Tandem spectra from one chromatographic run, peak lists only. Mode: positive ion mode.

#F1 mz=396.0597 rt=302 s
(217.1002,769) (205.1276,187)
(191.1197,240) (190.0975,164)
(189.1007,477) (183.9923,184)
(179.0448,177) (178.1115,171)
(164.1216,168) (163.1218,999)
(161.0324,306) (148.0579,171)
(147.0521,868) (146.0929,171)
(146.0568,250) (136.0571,168)
(135.0526,227) (133.0390,486)
(120.0834,168) (119.0635,361)
(108.0697,335) (100.9912,177)

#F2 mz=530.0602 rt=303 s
(527.8062,326) (445.1898,999)
(407.6573,306) (405.1215,347)
(391.0448,292) (359.1320,299)
(333.0898,462) (294.1556,340)
(280.8834,292) (265.1670,299)
(244.1038,272) (199.0223,285)
(198.0351,279) (179.0439,367)
(177.1407,306) (175.0516,605)
(159.1737,360) (153.0984,333)
(148.0605,306) (147.0557,340)
(107.9392,285) (104.1375,367)

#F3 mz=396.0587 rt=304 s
(336.8728,379) (294.1728,546)
(270.0655,574) (262.8984,342)
(240.0165,361) (217.0970,888)
(205.1324,398) (189.0975,805)
(179.9571,398) (178.8987,407)
(163.1212,657) (161.0247,342)
(148.0588,351) (147.0588,999)
(134.0450,416) (133.0330,435)
(125.9939,416) (120.0814,407)
(119.0589,416) (112.0048,361)
(108.0725,398) (107.0602,592)

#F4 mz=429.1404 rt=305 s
(387.2394,288) (385.1439,339)
(311.9592,313) (288.8342,322)
(283.1662,296) (281.0268,364)
(275.0037,330) (260.1335,322)
(242.0526,313) (233.1151,313)
(230.2508,288) (187.0910,389)
(185.1333,381) (182.1449,339)
(176.9950,372) (168.0397,381)
(165.0873,999) (163.0412,449)
(150.0721,262) (135.0399,305)
(131.9744,364) (103.0578,288)

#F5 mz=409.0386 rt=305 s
(407.1550,375) (406.2880,428)
(343.1739,401) (341.2263,330)
(323.2201,348) (288.8985,490)
(260.1239,357) (246.9260,392)
(243.0011,375) (232.0694,500)
(219.0665,589) (183.0378,446)
(162.1074,357) (157.0539,401)
(153.0885,419) (142.0106,500)
(137.0479,446) (136.0552,401)
(135.0908,410) (135.0539,999)
(133.0444,392) (107.0601,928)

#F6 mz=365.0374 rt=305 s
(332.2492,102) (324.0830,146)
(303.1115,133) (294.1999,116)
(279.1415,116) (236.1592,105)
(231.8966,184) (207.0905,143)
(171.0120,102) (162.9726,150)
(161.0907,320) (160.0867,999)
(158.1608,122) (156.9641,177)
(135.1648,31) (135.1116,146)
(128.0418,139) (119.0636,129)

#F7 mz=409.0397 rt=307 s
(407.2147,210) (353.1045,229)
(329.1651,293) (327.1100,229)
(310.2176,191) (307.1090,255)
(275.1288,274) (231.0666,293)
(219.0733,293) (209.0194,197)
(202.0065,426) (183.0322,267)
(178.0475,331) (163.0741,356)
(156.9440,248) (140.9545,299)
(137.0570,267) (136.0565,331)
(135.0532,999) (121.0676,274)
(119.0352,331) (107.0610,516)

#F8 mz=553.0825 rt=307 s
(551.1331,962) (533.2652,703)
(475.1206,703) (436.9597,777)
(419.2345,851) (403.0644,759)
(338.9905,740) (328.9954,759)
(289.0842,814) (282.8912,740)
(241.0068,980) (233.0677,999)
(218.1289,907) (217.1174,888)
(214.9219,851) (202.1027,721)
(179.0475,684) (172.1484,721)
(165.0702,833) (161.0572,777)
(159.0881,759) (131.0795,999)

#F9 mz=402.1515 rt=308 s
(368.0539,162) (362.1517,174)
(337.1392,236) (336.1263,469)
(316.8645,158) (287.2109,178)
(286.2011,999) (285.7710,178)
(265.3176,249) (247.1043,236)
(231.1395,178) (230.1335,464)
(221.0932,158) (186.0199,178)
(174.0769,444) (172.1352,174)
(163.0717,162) (158.1188,178)
(145.1394,145) (144.0481,153)
(128.1499,162) (102.0520,207)

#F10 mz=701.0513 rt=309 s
(615.3367,274) (565.9188,226)
(552.1265,268) (520.2656,226)
(452.9866,226) (446.1881,220)
(440.8105,321) (417.1862,262)
(409.3023,220) (365.1336,256)
(363.1318,309) (362.1321,999)
(361.2357,268) (338.3499,238)
(315.1627,291) (314.8907,214)
(256.9078,345) (251.0968,262)
(182.0643,256) (153.0515,214)
(124.0799,345) (120.0756,238)

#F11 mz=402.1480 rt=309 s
(363.1405,177) (362.1355,234)
(336.1241,160) (324.1188,183)
(288.2088,205) (287.2095,228)
(286.2007,999) (282.2693,194)
(266.1027,183) (245.0811,245)
(240.9361,160) (230.1259,251)
(225.0676,268) (217.0867,177)
(215.1352,240) (213.0733,188)
(208.0856,166) (162.8380,200)
(158.1332,211) (146.1626,303)
(126.9518,228) (116.0662,194)

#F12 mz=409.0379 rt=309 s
(407.2071,221) (354.1179,201)
(353.1209,443) (300.9048,247)
(285.1120,258) (276.2162,170)
(275.1266,268) (259.0656,216)
(241.1245,283) (231.0668,232)
(221.1613,196) (219.0708,155)
(191.0701,268) (190.0645,247)
(178.1248,216) (163.0336,252)
(160.0713,190) (136.0617,515)
(135.0541,618) (108.0653,211)
(107.0588,999) (95.0644,232)

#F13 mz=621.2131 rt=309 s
(619.4568,558) (619.3999,999)
(604.6747,467) (516.8754,480)
(477.1710,415) (466.7336,428)
(459.1028,532) (437.1793,571)
(435.0047,506) (401.1213,376)
(370.8542,480) (356.8122,428)
(352.1768,766) (341.1086,519)
(328.1155,623) (324.8968,584)
(315.1062,389) (280.1566,467)
(246.1416,688) (232.9677,493)
(172.9408,571) (155.8241,532)

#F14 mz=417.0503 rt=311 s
(394.1716,175) (377.4292,157)
(377.1895,179) (377.1454,365)
(376.1967,142) (376.1516,999)
(364.4503,183) (329.1363,142)
(329.1074,179) (291.8454,168)
(247.0822,149) (212.0199,186)
(195.0799,142) (187.0091,138)
(186.1066,175) (174.0758,138)
(158.1206,175) (124.0355,149)
(121.0633,179) (120.0842,153)
(119.0830,190) (107.0826,194)

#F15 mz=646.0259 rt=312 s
(395.1584,33) (394.1621,81)
(378.1606,56) (377.1536,261)
(376.1519,999) (293.0781,157)

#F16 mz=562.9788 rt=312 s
(552.7398,39) (550.7482,38)
(429.1223,43) (425.1118,39)
(336.1718,44) (332.1116,43)
(313.0853,38) (309.0765,41)
(304.1067,37) (302.0800,40)
(300.0823,37) (299.0738,100)
(295.0800,45) (294.0795,93)
(293.0793,999) (290.0721,115)
(280.8835,42) (279.0719,37)
(233.0226,41) (228.0816,38)
(191.1171,35) (186.0309,44)

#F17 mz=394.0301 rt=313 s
(392.1084,325) (336.9897,318)
(332.0971,364) (300.0277,387)
(282.1402,387) (268.0382,356)
(255.0643,403) (254.1284,999)
(244.0417,364) (242.1055,387)
(221.0449,325) (215.0595,558)
(205.0308,341) (198.9859,364)
(191.1178,356) (169.0863,380)
(145.1707,387) (143.0348,380)
(130.0655,310) (125.0952,364)
(121.0708,418) (109.0670,372)

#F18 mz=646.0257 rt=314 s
(394.1628,88) (377.1555,317)
(376.1504,999) (373.1444,35)
(293.0755,138)

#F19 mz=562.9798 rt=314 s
(460.1134,66) (333.2072,77)
(308.0762,193) (301.0585,73)
(300.0936,63) (299.0767,94)
(298.9879,59) (295.0820,100)
(294.0810,290) (293.2035,75)
(293.0759,999) (292.9037,69)
(290.0645,142) (283.7723,69)
(262.0466,61) (258.0444,62)
(173.0348,63) (160.9587,63)
(140.8721,62) (137.1572,63)
(137.1386,57) (116.1025,61)

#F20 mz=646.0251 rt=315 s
(492.0271,40) (466.5524,50)
(431.2089,57) (394.1547,90)
(379.1711,44) (378.1684,75)
(377.1530,319) (376.1513,999)
(373.1456,84) (355.1520,37)
(333.1927,39) (302.0828,41)
(295.2279,38) (294.9134,40)
(294.1346,39) (294.0909,83)
(293.0812,221) (221.1284,48)
(201.1616,43) (199.0304,37)
(192.0726,54) (113.9785,36)

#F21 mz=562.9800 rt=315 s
(495.8710,90) (494.2679,132)
(466.2559,101) (412.1293,85)
(391.1465,90) (382.9124,92)
(379.9737,123) (356.7929,99)
(350.1325,99) (343.6861,126)
(294.0824,270) (293.0785,999)
(287.1383,97) (284.0574,108)
(270.0519,101) (258.9948,88)
(232.9340,85) (229.0711,83)
(219.1558,83) (215.0386,90)
(212.0894,83) (155.8389,105)

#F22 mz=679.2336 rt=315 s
(677.5551,552) (677.4396,789)
(641.1657,500) (537.9496,500)
(536.7178,512) (534.0376,539)
(488.3213,526) (482.4980,697)
(410.1760,868) (389.2319,512)
(374.1457,512) (354.1587,578)
(331.2086,605) (329.1167,999)
(325.1978,539) (325.1225,591)
(293.0740,526) (200.0171,539)
(135.0578,618) (135.0420,670)
(129.9812,644) (117.0932,618)

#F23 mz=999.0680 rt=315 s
(765.0717,72) (729.6908,90)
(683.7810,92) (678.2391,77)
(662.0767,79) (481.1873,74)
(474.8083,85) (424.9879,101)
(395.1916,85) (394.1557,103)
(394.0924,81) (383.8828,87)
(379.6556,74) (377.1560,291)
(376.1511,999) (375.7142,96)
(375.4404,92) (297.1324,70)
(293.0699,92) (293.0161,83)
(275.7233,94) (221.8452,125)

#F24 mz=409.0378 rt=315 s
(353.1114,285) (287.1248,172)
(259.0516,149) (253.0303,130)
(249.0664,116) (237.1110,116)
(236.9578,116) (233.2044,127)
(231.0630,127) (219.0619,125)
(217.8584,122) (186.1065,141)
(167.0322,160) (165.0574,163)
(146.0253,133) (144.0813,160)
(136.0643,260) (135.0859,119)
(135.0556,999) (121.0632,119)
(121.0348,172) (107.0594,512)

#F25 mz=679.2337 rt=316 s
(679.2429,745) (661.9146,796)
(657.8857,898) (651.7131,711)
(640.9356,694) (634.8382,779)
(612.5218,796) (610.7006,762)
(531.1362,864) (512.0460,830)
(503.9044,677) (471.4155,694)
(455.6812,745) (433.1228,999)
(400.4127,898) (339.2553,796)
(338.9694,847) (326.0894,830)
(293.0612,728) (264.8060,711)
(177.0588,864) (139.0709,796)

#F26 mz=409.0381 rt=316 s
(407.2640,289) (353.1185,698)
(325.0336,276) (315.1490,295)
(274.1235,302) (261.1328,270)
(259.0532,264) (252.0789,276)
(247.0515,251) (240.0629,289)
(219.0636,440) (215.0217,245)
(187.0885,377) (161.0703,258)
(151.0760,258) (136.0643,509)
(135.0546,999) (134.0911,258)
(121.0417,302) (115.0736,295)
(107.0849,314) (107.0620,867)

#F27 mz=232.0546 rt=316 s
(216.0824,83) (204.0991,127)
(203.0938,161) (202.0807,73)
(188.0688,999) (180.9599,97)
(176.1065,68) (175.0992,248)
(161.0804,70) (161.0071,68)
(160.0727,570) (158.0609,54)
(148.1111,58) (144.0722,66)
(143.0777,71) (135.9064,59)
(131.0508,58) (119.0659,76)
(118.0647,61) (115.0565,76)
(114.1488,61) (106.9737,92)

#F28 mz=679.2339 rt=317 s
(662.1550,507) (653.2431,641)
(639.0272,700) (591.6158,492)
(584.5258,999) (571.1205,581)
(559.9694,492) (462.2687,551)
(453.1820,596) (448.2805,746)
(410.1931,551) (386.1526,537)
(351.1396,507) (346.1043,492)
(345.9117,551) (331.1766,686)
(329.1225,507) (325.2417,507)
(273.1489,522) (256.8220,522)
(139.0802,581) (136.0596,507)

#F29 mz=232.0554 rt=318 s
(232.0545,233) (220.1091,239)
(220.0677,227) (219.0149,233)
(217.0753,299) (205.0992,293)
(204.1067,341) (203.0930,215)
(188.0708,999) (188.0452,281)
(176.1026,263) (168.0783,323)
(161.1207,251) (160.0755,490)
(152.9581,221) (147.0738,221)
(132.0600,245) (130.0678,515)
(119.0268,341) (108.0820,245)
(103.0538,251) (97.0424,239)

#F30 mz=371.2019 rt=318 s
(358.9361,153) (269.2668,204)
(268.2613,999) (251.2705,219)
(251.0781,153) (229.9944,121)
(213.2131,161) (211.2038,125)
(187.1075,125) (181.1178,141)
(160.1294,98) (155.0700,180)
(150.8363,59) (149.9503,149)
(144.0721,133) (137.1272,188)
(109.1024,188) (107.9661,168)
(107.0849,157)

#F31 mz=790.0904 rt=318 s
(648.9923,55) (555.0445,85)
(451.2267,56) (439.2070,162)
(438.1895,328) (438.1220,79)
(437.9241,58) (437.1917,999)
(434.2500,56) (392.8537,63)
(376.1450,66) (367.7184,61)
(357.7004,70) (340.0621,56)
(333.6950,69) (303.1229,104)
(288.9495,79) (287.1356,79)
(262.8694,75) (221.0639,75)
(198.9634,85) (123.9426,56)

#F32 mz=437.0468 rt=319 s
(426.8867,392) (395.0818,405)
(377.2561,405) (377.0860,493)
(376.1551,999) (350.9644,341)
(345.1090,531) (303.8504,468)
(298.9646,531) (279.0953,442)
(266.1745,481) (259.0980,329)
(234.1360,632) (229.0807,430)
(220.9189,354) (219.1358,442)
(215.0975,772) (208.1002,468)
(163.0338,455) (141.8756,658)
(138.0424,367) (133.0285,392)

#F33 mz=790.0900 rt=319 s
(723.0627,42) (565.1575,50)
(558.9292,39) (537.1296,37)
(440.7318,45) (440.2055,46)
(439.1978,55) (438.1992,405)
(437.2663,54) (437.1942,999)
(436.2474,37) (430.1621,37)
(416.8794,49) (371.2419,47)
(336.1793,41) (303.1163,137)
(287.8883,43) (281.2307,51)
(266.8373,40) (266.0219,54)
(167.9599,41) (148.9358,42)

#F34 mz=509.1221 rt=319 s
(462.1490,447) (460.0634,328)
(438.2149,403) (437.2346,999)
(343.1901,552) (336.2340,403)
(328.1809,380) (326.8302,395)
(298.1461,320) (256.1431,320)
(246.0920,388) (239.1602,313)
(234.1451,395) (215.1005,313)
(210.1322,313) (197.1121,440)
(187.0857,358) (168.0811,365)
(167.0686,320) (159.0893,418)
(152.1126,306) (144.0793,731)

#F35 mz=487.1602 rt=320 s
(446.2896,549) (445.2789,605)
(434.2792,450) (410.1247,422)
(410.0562,647) (392.8222,577)
(383.1432,507) (372.8389,450)
(353.1378,549) (331.2165,478)
(320.6671,492) (311.1586,521)
(310.1505,999) (299.9324,478)
(282.1627,478) (281.7416,563)
(266.1778,549) (213.1059,492)
(185.1049,507) (167.9367,535)
(145.0797,535) (144.0871,647)

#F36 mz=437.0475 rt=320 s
(429.0768,414) (407.1913,387)
(404.8532,459) (394.4330,333)
(377.1553,450) (361.8793,378)
(352.0425,522) (329.1079,342)
(319.7267,360) (304.1195,459)
(303.1171,999) (271.1000,414)
(266.0899,333) (257.1153,396)
(227.0997,549) (190.1223,315)
(151.0833,306) (142.0866,387)
(134.0611,369) (130.0881,414)
(128.9511,342) (119.0528,495)

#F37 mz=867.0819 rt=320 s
(456.1813,47) (455.1678,110)
(454.1671,225) (453.1660,999)
(450.1955,32) (438.1989,30)
(437.2024,51)

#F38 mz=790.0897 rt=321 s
(565.1335,110) (453.1654,118)
(439.1909,231) (438.1987,357)
(438.0530,104) (437.1932,999)
(436.9041,144) (436.1888,152)
(398.8447,135) (381.2596,101)
(378.1609,124) (377.2055,121)
(375.2521,101) (368.4170,129)
(361.7960,135) (352.9468,138)
(319.9616,101) (298.9162,118)
(289.3047,158) (269.1407,121)
(245.0844,129) (110.0357,124)

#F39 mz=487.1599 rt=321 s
(467.7233,330) (454.4029,340)
(451.4294,495) (449.0771,281)
(445.2741,999) (417.2002,320)
(416.1926,407) (383.1663,301)
(379.1833,349) (348.8458,427)
(341.2264,330) (310.1598,883)
(303.2018,495) (282.1725,330)
(265.0747,485) (261.7701,543)
(255.1310,340) (185.0819,301)
(174.0156,398) (163.0438,359)
(158.9177,378) (119.0876,533)

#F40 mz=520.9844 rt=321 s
(519.2767,357) (477.3583,357)
(477.1322,265) (442.0235,418)
(439.2077,550) (438.1983,306)
(437.1884,999) (432.2820,336)
(408.8195,296) (402.9733,520)
(391.1866,285) (369.1929,275)
(359.0378,306) (354.0058,398)
(351.1282,398) (323.1308,367)
(319.0793,489) (313.1768,245)
(307.0852,326) (294.0157,601)
(283.9606,377) (193.0479,459)

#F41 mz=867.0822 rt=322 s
(456.1684,63) (455.1652,126)
(454.1671,313) (453.1655,999)

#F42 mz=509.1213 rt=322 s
(493.2554,450) (492.2530,440)
(443.1073,460) (439.2404,929)
(438.2304,529) (437.2697,430)
(437.2253,999) (434.2119,480)
(416.9151,470) (353.1819,490)
(343.1835,480) (326.1641,649)
(323.1411,420) (322.0508,470)
(314.1951,440) (313.1658,500)
(298.1386,400) (255.1527,410)
(208.1026,490) (169.0731,470)
(129.0662,460) (105.0309,420)

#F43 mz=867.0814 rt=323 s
(720.0522,42) (623.2718,45)
(607.7820,60) (565.1230,55)
(478.0587,45) (456.1718,98)
(455.2603,49) (455.1607,94)
(454.1698,300) (453.1655,999)
(438.1904,40) (437.1917,117)
(412.9305,47) (382.4615,43)
(379.9861,48) (366.8905,43)
(293.9577,41) (202.8592,42)
(182.8818,38) (157.0864,47)
(146.0593,42) (135.0052,61)

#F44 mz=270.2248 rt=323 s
(255.0992,179) (229.0565,175)
(215.0273,252) (200.8939,126)
(195.0802,130) (187.0349,186)
(173.0168,53) (172.0782,144)
(159.0382,137) (158.1893,999)
(149.9868,95) (137.0200,193)
(131.0889,95) (130.8907,137)
(128.8991,123) (124.0179,168)
(109.0421,161) (107.0862,203)

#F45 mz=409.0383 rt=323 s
(407.2275,138) (354.1237,223)
(353.1119,366) (347.2195,89)
(345.1310,125) (328.6820,107)
(310.1095,183) (306.0920,138)
(287.1288,201) (274.1233,147)
(273.1159,152) (265.1136,178)
(262.1792,227) (242.9144,219)
(219.0708,134) (199.0307,147)
(136.0647,486) (135.0534,999)
(121.0569,103) (108.0672,178)
(107.0610,660) (105.0943,205)

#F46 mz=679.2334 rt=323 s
(677.4379,718) (677.3337,324)
(577.8561,176) (572.7863,225)
(539.1376,218) (525.1302,197)
(523.1937,267) (463.0391,211)
(458.1185,239) (440.8359,373)
(439.5081,211) (439.1992,281)
(438.2197,197) (438.1878,513)
(437.1897,999) (436.4134,211)
(423.1115,281) (355.8656,331)
(299.0710,281) (239.2986,303)
(200.9559,232) (135.0145,359)

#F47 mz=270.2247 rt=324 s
(239.1420,101) (226.8962,124)
(219.0947,119) (184.8089,101)
(169.0633,104) (160.2102,109)
(159.1913,111) (158.1896,999)
(157.1750,134) (157.0543,114)
(156.9819,146) (156.1732,210)
(148.0434,134) (135.9553,104)
(135.0887,109) (132.9161,99)
(131.0491,171) (131.0116,143)
(129.0666,111) (107.0850,99)
(105.0680,141) (105.0374,126)

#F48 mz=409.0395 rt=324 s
(353.0895,304) (348.1479,272)
(325.1129,272) (316.1394,360)
(299.1989,336) (287.1292,240)
(280.1906,456) (259.0566,607)
(248.2387,344) (242.9892,256)
(231.0704,352) (219.0741,360)
(217.0491,304) (191.0761,392)
(185.1120,352) (165.0196,336)
(154.9438,384) (135.0567,999)
(133.0653,384) (110.9732,296)
(107.0607,839) (101.9497,400)

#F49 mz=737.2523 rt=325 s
(724.6109,626) (715.7819,610)
(642.1915,660) (593.8212,999)
(575.9258,626) (565.1319,660)
(544.9957,576) (537.4069,660)
(482.1544,762) (473.8953,660)
(469.3224,626) (454.8705,626)
(439.8218,610) (438.2496,576)
(437.1946,762) (352.2112,593)
(326.7298,660) (323.2423,593)
(303.1087,593) (288.9127,643)
(212.0930,576) (102.0482,728)

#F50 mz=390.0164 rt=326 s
(307.1147,202) (305.1235,263)
(302.1295,999) (288.1112,207)
(287.1121,207) (279.1452,241)
(273.0931,349) (272.0678,263)
(263.0535,198) (261.0624,207)
(259.0671,211) (246.0569,207)
(244.0574,207) (238.1218,220)
(234.0323,323) (232.0534,418)
(231.0448,439) (230.9613,198)
(230.7375,211) (206.0402,215)
(169.0864,215) (111.9754,194)

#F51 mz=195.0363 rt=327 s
(168.8896,155) (152.9162,279)
(130.0246,418) (123.0909,271)
(122.0355,101) (121.0525,449)
(121.0287,999) (97.9857,364)
(95.0742,395) (95.0481,333)

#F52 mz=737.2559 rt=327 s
(720.1375,913) (718.2374,671)
(660.1638,775) (634.0906,826)
(607.6642,620) (567.1318,689)
(547.8093,671) (545.8871,740)
(507.0854,689) (502.8857,792)
(480.1147,861) (478.2109,671)
(477.2799,706) (456.9391,809)
(455.1583,775) (437.1953,620)
(372.1548,654) (367.0925,757)
(351.2363,637) (333.1424,999)
(280.9468,654) (280.0967,775)

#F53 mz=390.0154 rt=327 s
(306.1198,523) (305.1145,689)
(304.1271,751) (302.1283,999)
(294.9037,310) (273.0994,400)
(259.0689,317) (259.0417,331)
(258.0690,482) (248.0396,338)
(246.0543,324) (235.1022,331)
(235.0359,310) (234.0360,593)
(232.1180,324) (232.0534,434)
(196.0822,324) (194.0280,310)
(189.0371,331) (169.0940,365)
(119.9884,351) (109.1006,358)

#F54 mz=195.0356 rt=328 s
(174.9727,483) (149.0839,505)
(149.0625,670) (136.0317,571)
(123.0226,384) (122.0598,483)
(122.0268,241) (121.0280,999)
(107.0499,209) (95.0509,472)

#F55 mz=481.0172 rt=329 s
(479.1944,999) (479.0559,262)
(451.2436,204) (386.9313,219)
(360.1437,350) (341.2450,445)
(308.0277,292) (305.0797,204)
(298.9301,350) (297.0370,401)
(288.8142,306) (245.1187,241)
(232.8221,328) (216.0677,438)
(212.0695,248) (195.0998,248)
(188.9141,277) (161.0601,284)
(156.9568,182) (145.0998,343)
(140.0725,270) (132.9963,350)

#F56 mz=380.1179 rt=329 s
(369.9736,106) (313.2051,850)
(249.0889,744) (231.0096,744)
(221.1467,723) (205.9238,893)
(194.0725,829) (133.0468,999)

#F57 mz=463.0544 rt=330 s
(441.5300,958) (409.1658,734)
(407.1593,816) (405.3701,734)
(372.2011,775) (369.1624,816)
(343.1484,673) (333.0772,754)
(332.0754,734) (306.9563,734)
(305.0789,918) (279.1550,877)
(266.9413,856) (266.8372,938)
(229.0565,734) (226.2338,999)
(222.0829,999) (210.0599,775)
(202.0861,673) (195.0580,897)
(157.0840,795) (155.0352,918)

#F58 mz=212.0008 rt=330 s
(194.0600,310) (184.0700,121)
(181.0548,132) (170.0639,167)
(169.0801,154) (168.0789,577)
(167.0721,999) (167.0197,121)
(166.9727,132) (166.0862,123)
(166.0636,472) (165.0603,129)
(162.1024,107) (159.0784,107)
(142.0652,121) (141.0541,129)
(140.0498,107) (139.0545,181)
(115.0415,126) (104.8578,140)
(103.8717,132) (100.8633,135)

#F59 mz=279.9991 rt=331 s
(239.1016,213) (220.0411,230)
(212.0202,341) (194.0947,239)
(194.0586,999) (178.0718,290)
(175.0122,384) (170.0582,307)
(168.0966,341) (166.0734,393)
(147.0906,307) (142.9991,128)
(142.0581,316) (106.9799,273)
(103.0518,239)

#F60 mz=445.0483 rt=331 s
(405.2019,549) (395.1845,494)
(359.2453,362) (315.1312,417)
(305.0831,527) (289.8874,439)
(285.1008,505) (272.1498,307)
(267.0421,472) (222.8964,494)
(206.0238,351) (205.1334,373)
(194.0567,999) (168.0801,527)
(166.2104,461) (165.0424,406)
(164.0418,538) (163.0433,593)
(160.8682,384) (137.0946,472)
(115.9955,417) (106.0432,505)

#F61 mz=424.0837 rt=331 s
(342.1021,311) (332.0754,336)
(324.0475,311) (314.2521,302)
(312.0438,294) (287.1288,302)
(268.9938,369) (268.0252,319)
(243.0602,386) (212.0608,344)
(206.0066,311) (197.0785,344)
(196.0572,395) (195.0608,907)
(194.0604,999) (175.0806,336)
(170.0608,546) (164.0314,302)
(163.0388,982) (142.0581,361)
(133.0376,302) (95.0839,386)

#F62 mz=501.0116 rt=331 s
(342.0922,57) (332.0679,69)
(304.0456,79) (281.0969,75)
(280.0937,173) (268.0280,124)
(263.0845,155) (262.0835,999)
(252.0281,61) (250.0216,58)
(226.1917,48) (212.0694,68)
(195.0637,235) (194.0601,516)
(193.0810,47) (170.0612,55)
(166.0635,70) (139.0469,48)
(124.9928,49) (115.0585,50)
(101.9776,48) (98.9299,48)

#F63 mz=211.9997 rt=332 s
(195.0722,54) (194.0618,112)
(185.0792,50) (183.0963,44)
(183.0860,50) (171.0640,44)
(170.0587,71) (169.0829,86)
(168.1687,47) (168.0786,513)
(167.0723,999) (166.0651,249)
(156.0802,66) (149.0571,49)
(142.0794,80) (141.0729,47)
(140.0549,55) (139.0536,305)
(119.0441,53) (115.0478,50)
(114.0424,47) (99.1198,47)

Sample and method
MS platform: maXis
Run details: run type: standard; method: Bruker maXis qTOF, positive ESI, C18 reversed phase LC-MS/MS; material: natural product library compound MLS001049111
Project: NIH Natural Products Library
